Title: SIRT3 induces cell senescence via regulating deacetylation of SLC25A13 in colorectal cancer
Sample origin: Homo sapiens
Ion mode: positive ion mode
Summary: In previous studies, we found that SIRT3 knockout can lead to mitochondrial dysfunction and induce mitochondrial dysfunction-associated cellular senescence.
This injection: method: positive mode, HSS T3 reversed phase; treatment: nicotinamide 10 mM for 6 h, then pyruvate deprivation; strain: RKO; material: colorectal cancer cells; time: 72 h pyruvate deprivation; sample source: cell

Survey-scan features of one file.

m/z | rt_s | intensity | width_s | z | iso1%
293.104 | 598 | 4.5e5 | 5 | - | -
140.068 | 598 | 4.5e5 | 12 | - | -
140.951 | 598 | 3.6e5 | 12 | - | -
213.982 | 598 | 3.5e5 | 14 | - | -
857.365 | 599 | 3.9e5 | 9 | - | -
77.999 | 599 | 3.2e5 | 20 | - | -
212.163 | 600 | 1.2e6 | 5 | - | -
230.174 | 600 | 8.8e5 | 6 | - | -
252.156 | 600 | 8.3e5 | 5 | - | -
225.014 | 600 | 5.6e5 | 5 | - | -
779.332 | 600 | 4.4e5 | 9 | - | -
145.122 | 600 | 3.6e5 | 12 | - | -
262.073 | 601 | 1.3e6 | 6 | - | -
284.055 | 601 | 6.1e5 | 7 | - | -
89.071 | 601 | 3.9e5 | 8 | - | -
281.137 | 601 | 3.5e5 | 4 | - | -
359.234 | 601 | 3.3e5 | 7 | - | -
193.130 | 602 | 1.1e6 | 5 | - | -
332.205 | 602 | 3.8e5 | 5 | - | -
279.203 | 603 | 1.1e6 | 4 | - | -
257.221 | 603 | 9.7e5 | 6 | - | -
130.521 | 603 | 7.6e5 | 4 | - | -
303.119 | 603 | 3.9e5 | 8 | - | -
268.192 | 604 | 4.9e5 | 5 | - | -
269.200 | 605 | 3.4e6 | 5 | 1 | 20
425.135 | 605 | 1.2e6 | 5 | - | -
340.156 | 606 | 3.5e6 | 5 | 1 | 19
372.182 | 606 | 1.2e6 | 5 | - | -
195.160 | 606 | 1.1e6 | 5 | - | -
714.889 | 606 | 4.8e5 | 23 | - | -
238.176 | 607 | 2.1e6 | 4 | - | -
318.298 | 607 | 8.9e5 | 6 | - | -
216.195 | 608 | 3.6e6 | 5 | 1 | 12
198.184 | 608 | 6.2e5 | 6 | - | -
181.158 | 608 | 3.3e5 | 5 | - | -
200.163 | 609 | 5.2e5 | 6 | - | -
461.178 | 609 | 3.3e5 | 8 | - | -
332.286 | 611 | 5.4e5 | 5 | - | -
440.302 | 612 | 1.5e6 | 44 | - | -
96.841 | 612 | 9.0e5 | 11 | - | -
779.514 | 612 | 7.7e5 | 12 | - | -
585.335 | 612 | 5.8e5 | 5 | - | -
857.664 | 612 | 5.6e5 | 5 | - | -
117.959 | 612 | 3.6e5 | 80 | - | -
389.249 | 612 | 3.6e5 | 9 | - | -
178.035 | 613 | 3.9e6 | 6 | - | -
256.262 | 613 | 1.6e6 | 6 | - | -
599.312 | 613 | 8.2e5 | 6 | - | -
240.231 | 613 | 4.4e5 | 5 | - | -
296.254 | 614 | 4.0e6 | 5 | - | -
99.512 | 614 | 1.1e6 | 98 | - | -
378.319 | 614 | 7.4e5 | 5 | - | -
88.022 | 614 | 7.3e5 | 6 | - | -
99.014 | 614 | 6.3e5 | 8 | - | -
659.743 | 614 | 5.1e5 | 8 | - | -
403.228 | 614 | 4.1e5 | 6 | - | -
367.130 | 615 | 2.7e6 | 5 | 1 | 18
528.235 | 615 | 1.6e6 | 5 | - | -
115.964 | 615 | 8.1e5 | 100 | - | -
112.519 | 615 | 4.1e5 | 15 | - | -
334.293 | 616 | 3.9e6 | 4 | 1 | 19
466.198 | 616 | 2.7e6 | 5 | - | -
362.324 | 616 | 2.4e6 | 5 | 1 | 28
714.554 | 616 | 6.9e5 | 11 | - | -
159.064 | 616 | 5.2e5 | 8 | - | -
406.351 | 616 | 5.1e5 | 4 | - | -
287.139 | 616 | 4.5e5 | 22 | - | -
331.282 | 617 | 3.3e6 | 38 | 1 | 26
79.042 | 617 | 5.3e5 | 37 | - | -
242.246 | 617 | 4.6e5 | 6 | - | -
186.221 | 617 | 3.9e6 | 6 | 1 | 12
839.858 | 617 | 1.2e6 | 11 | - | -
840.259 | 617 | 4.5e5 | 9 | - | -
99.014 | 618 | 1.0e6 | 4 | - | -
102.128 | 618 | 5.1e5 | 9 | - | -
465.145 | 618 | 4.5e5 | 6 | - | -
123.040 | 618 | 3.7e5 | 13 | - | -
317.159 | 618 | 3.2e5 | 9 | - | -
133.064 | 618 | 3.2e5 | 5 | - | -
839.658 | 619 | 1.6e6 | 4 | - | -
1049.069 | 619 | 1.5e6 | 5 | - | -
1048.820 | 619 | 1.4e6 | 5 | 2 | 68
316.283 | 619 | 7.2e5 | 6 | - | -
91.505 | 619 | 4.8e5 | 26 | - | -
268.118 | 619 | 3.6e5 | 8 | - | -
331.247 | 620 | 3.8e6 | 5 | 1 | 23
114.037 | 620 | 2.5e6 | 5 | - | -
254.246 | 620 | 2.0e6 | 5 | 1 | 14
839.457 | 620 | 1.5e6 | 6 | - | -
288.252 | 620 | 8.8e5 | 5 | - | -
380.162 | 620 | 6.7e5 | 5 | - | -
1049.571 | 620 | 6.5e5 | 9 | - | -
840.058 | 620 | 5.5e5 | 8 | - | -
352.131 | 620 | 4.9e5 | 5 | - | -
112.519 | 620 | 3.8e5 | 5 | - | -
307.109 | 620 | 3.4e5 | 5 | - | -
236.042 | 621 | 5.1e6 | 5 | 2 | 29
138.995 | 621 | 2.4e6 | 5 | - | -
196.016 | 621 | 2.4e6 | 7 | - | -
165.982 | 621 | 2.0e6 | 7 | - | -
169.976 | 621 | 1.9e6 | 7 | - | -
130.521 | 621 | 1.8e6 | 10 | - | -
287.637 | 621 | 1.5e6 | 5 | - | -
205.016 | 621 | 1.5e6 | 6 | - | -
373.060 | 621 | 1.3e6 | 5 | - | -
178.990 | 621 | 1.2e6 | 7 | - | -
110.518 | 621 | 1.0e6 | 10 | - | -
155.990 | 621 | 9.9e5 | 8 | - | -
94.045 | 621 | 9.5e5 | 27 | - | -
131.974 | 621 | 9.3e5 | 10 | - | -
166.990 | 621 | 8.9e5 | 7 | - | -
187.999 | 621 | 8.4e5 | 10 | - | -
111.968 | 621 | 7.7e5 | 10 | - | -
442.680 | 621 | 6.1e5 | 5 | - | -
224.010 | 621 | 6.0e5 | 7 | - | -
295.147 | 621 | 5.0e5 | 8 | - | -
407.754 | 621 | 4.8e5 | 12 | - | -
288.129 | 621 | 4.3e5 | 12 | - | -
132.076 | 621 | 4.0e5 | 11 | - | -
125.964 | 621 | 3.9e5 | 8 | - | -
163.990 | 621 | 3.7e5 | 12 | - | -
155.986 | 621 | 3.4e5 | 5 | - | -
201.531 | 621 | 3.2e5 | 4 | - | -
586.306 | 621 | 3.2e5 | 7 | - | -
193.005 | 621 | 3.1e5 | 4 | - | -
223.987 | 622 | 3.9e6 | 7 | - | -
104.107 | 622 | 3.7e6 | 5 | - | -
267.124 | 622 | 2.7e6 | 7 | 2 | 28
152.994 | 622 | 2.5e6 | 7 | - | -
529.368 | 622 | 2.3e6 | 5 | 1 | 32
460.277 | 622 | 1.8e6 | 15 | - | -
141.958 | 622 | 1.8e6 | 7 | - | -
195.992 | 622 | 1.8e6 | 6 | - | -
97.514 | 622 | 1.6e6 | 11 | - | -
316.658 | 622 | 1.4e6 | 4 | - | -
91.054 | 622 | 1.4e6 | 11 | - | -
267.616 | 622 | 1.3e6 | 8 | - | -
99.014 | 622 | 1.3e6 | 4 | - | -
130.533 | 622 | 1.2e6 | 9 | - | -
234.131 | 622 | 1.1e6 | 6 | 2 | 26
110.520 | 622 | 1.0e6 | 12 | - | -
172.955 | 622 | 8.9e5 | 10 | - | -
77.999 | 622 | 7.9e5 | 10 | - | -
339.135 | 622 | 7.6e5 | 4 | - | -
180.989 | 622 | 7.4e5 | 11 | - | -
98.014 | 622 | 6.6e5 | 36 | - | -
354.930 | 622 | 6.3e5 | 8 | - | -
90.008 | 622 | 5.8e5 | 6 | - | -
140.068 | 622 | 5.8e5 | 11 | - | -
88.509 | 622 | 5.8e5 | 7 | - | -
137.070 | 622 | 5.8e5 | 10 | - | -
90.977 | 622 | 5.6e5 | 5 | - | -
109.524 | 622 | 5.6e5 | 9 | - | -
140.951 | 622 | 5.3e5 | 12 | - | -
181.977 | 622 | 5.0e5 | 9 | - | -
112.967 | 622 | 5.0e5 | 15 | - | -
108.023 | 622 | 4.5e5 | 8 | - | -
97.969 | 622 | 4.4e5 | 5 | - | -
213.982 | 622 | 4.3e5 | 8 | - | -
199.974 | 622 | 3.2e5 | 7 | - | -
180.174 | 623 | 2.5e6 | 5 | - | -
289.247 | 623 | 2.3e6 | 5 | - | -
224.127 | 623 | 1.9e6 | 17 | 1 | 12
282.145 | 623 | 1.6e6 | 5 | - | -
208.168 | 623 | 8.8e5 | 5 | - | -
181.158 | 623 | 7.9e5 | 5 | - | -
1048.568 | 623 | 4.7e5 | 7 | - | -
138.127 | 623 | 4.4e5 | 4 | - | -
227.163 | 623 | 4.4e5 | 5 | - | -
114.016 | 623 | 3.6e5 | 20 | - | -
198.184 | 624 | 3.9e6 | 5 | 1 | 13
163.147 | 624 | 1.2e6 | 5 | - | -
382.152 | 624 | 1.1e6 | 4 | - | -
245.173 | 624 | 1.0e6 | 5 | - | -
500.182 | 624 | 9.1e5 | 5 | - | -
761.501 | 624 | 8.0e5 | 5 | - | -
256.132 | 624 | 3.5e5 | 4 | - | -
200.236 | 625 | 1.5e6 | 6 | - | -
418.387 | 625 | 1.0e6 | 5 | - | -
112.519 | 625 | 4.3e5 | 7 | - | -
445.733 | 625 | 3.2e5 | 8 | - | -
414.330 | 626 | 2.4e6 | 5 | 1 | 26
185.164 | 626 | 4.3e5 | 4 | - | -
461.281 | 626 | 4.1e5 | 18 | - | -
107.517 | 626 | 3.9e5 | 13 | - | -
313.272 | 627 | 1.7e6 | 35 | - | -
180.101 | 627 | 1.6e6 | 5 | - | -
528.177 | 627 | 8.5e5 | 15 | 1 | 37
256.262 | 627 | 7.6e5 | 14 | - | -
125.096 | 627 | 6.5e5 | 7 | - | -
140.070 | 627 | 3.9e5 | 16 | - | -
258.278 | 627 | 1.1e6 | 5 | - | -
462.340 | 627 | 6.2e5 | 7 | - | -
779.514 | 627 | 5.0e5 | 7 | - | -
316.283 | 627 | 3.8e5 | 5 | - | -
141.090 | 627 | 3.5e5 | 15 | - | -
169.049 | 627 | 3.4e5 | 6 | - | -
448.230 | 628 | 8.6e5 | 5 | - | -
779.605 | 628 | 4.8e5 | 10 | - | -
250.111 | 629 | 3.9e6 | 5 | 1 | 12
